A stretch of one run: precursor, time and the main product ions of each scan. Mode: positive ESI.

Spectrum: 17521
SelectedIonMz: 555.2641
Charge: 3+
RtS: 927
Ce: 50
MZ: [187.1069, 208.7098, 228.3936, 228.4253, 256.9570, 605.7794, 1118.2262]
abundance: [12, 5, 16, 100, 5, 14, 6]

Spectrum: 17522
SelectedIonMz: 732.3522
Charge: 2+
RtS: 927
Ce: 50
MZ: [171.0763, 228.4180, 254.2303, 356.3055, 378.0973, 582.3015, 582.8036, 639.8205, 699.9746, 732.3525, 880.6464, 950.4711]
abundance: [14, 100, 14, 14, 15, 51, 23, 22, 15, 78, 15, 17]

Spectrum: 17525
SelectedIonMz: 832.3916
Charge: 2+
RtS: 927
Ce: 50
MZ: [228.4078, 245.4715, 314.6783, 318.6709, 634.0060, 814.8674, 832.3931]
abundance: [87, 14, 13, 13, 14, 20, 100]

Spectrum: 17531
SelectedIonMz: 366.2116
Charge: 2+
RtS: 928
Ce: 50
MZ: [84.0447, 84.0806, 86.0966, 112.0869, 131.3832, 150.1618, 155.5423, 189.2500, 228.4168, 295.0165, 440.1234, 684.2330]
abundance: [14, 24, 25, 16, 10, 9, 10, 10, 100, 11, 11, 11]

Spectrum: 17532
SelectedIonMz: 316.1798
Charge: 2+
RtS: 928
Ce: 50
MZ: [70.0649, 72.0806, 75.2614, 81.9976, 84.0808, 93.2114, 112.0869, 117.5960, 129.1022, 186.6788, 228.2586, 228.3992, 228.4297, 496.3839]
abundance: [57, 40, 12, 12, 100, 11, 12, 13, 71, 11, 15, 29, 70, 12]

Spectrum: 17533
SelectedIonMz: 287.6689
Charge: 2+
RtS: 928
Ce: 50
MZ: [70.0651, 72.0811, 84.0807, 91.5625, 92.6818, 102.4607, 228.4057, 323.0299]
abundance: [47, 28, 100, 13, 15, 13, 30, 14]

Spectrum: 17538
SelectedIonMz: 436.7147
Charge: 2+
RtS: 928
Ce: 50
MZ: [127.0862, 129.1024, 130.0865, 167.0935, 169.1076, 190.6114, 228.4017, 228.4340, 231.3410, 244.1637, 312.1309, 329.1497, 397.1755, 441.9893, 501.2047, 572.2447, 629.2662, 742.5500]
abundance: [28, 50, 31, 23, 24, 25, 100, 91, 24, 37, 25, 23, 25, 26, 35, 25, 71, 23]

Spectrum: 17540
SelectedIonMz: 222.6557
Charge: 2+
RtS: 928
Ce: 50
MZ: [52.4301, 58.3693, 60.0556, 70.0650, 86.0965, 112.0873, 123.2315, 129.8850, 157.0768, 166.1136, 171.6515, 175.1194, 228.4019, 228.4327, 265.8845, 286.5008, 421.0422]
abundance: [8, 9, 33, 100, 29, 10, 8, 9, 10, 23, 9, 18, 18, 29, 9, 10, 9]

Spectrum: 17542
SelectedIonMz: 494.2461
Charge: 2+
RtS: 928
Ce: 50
MZ: [129.1021, 152.8727, 228.4167, 250.2394, 315.2253, 448.8402, 609.9757, 749.6320]
abundance: [66, 38, 100, 37, 40, 37, 39, 37]

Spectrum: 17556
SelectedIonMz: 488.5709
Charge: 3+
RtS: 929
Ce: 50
MZ: [156.7925, 228.4107, 241.7654, 326.5927, 502.2116, 639.8121]
abundance: [19, 100, 15, 16, 17, 28]

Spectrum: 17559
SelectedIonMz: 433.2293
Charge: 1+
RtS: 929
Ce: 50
MZ: [52.9800, 70.0653, 84.0807, 173.1293]
abundance: [11, 16, 100, 17]

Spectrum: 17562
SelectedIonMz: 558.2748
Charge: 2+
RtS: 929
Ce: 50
MZ: [127.3602, 129.0665, 129.1029, 228.4015, 228.4338, 237.1830, 430.2027, 584.4666, 730.3839]
abundance: [13, 23, 22, 100, 82, 13, 14, 15, 30]

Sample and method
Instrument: Thermo Orbitrap Exploris 240
Run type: pooled QC
Sample: material: Bacterial cells
Data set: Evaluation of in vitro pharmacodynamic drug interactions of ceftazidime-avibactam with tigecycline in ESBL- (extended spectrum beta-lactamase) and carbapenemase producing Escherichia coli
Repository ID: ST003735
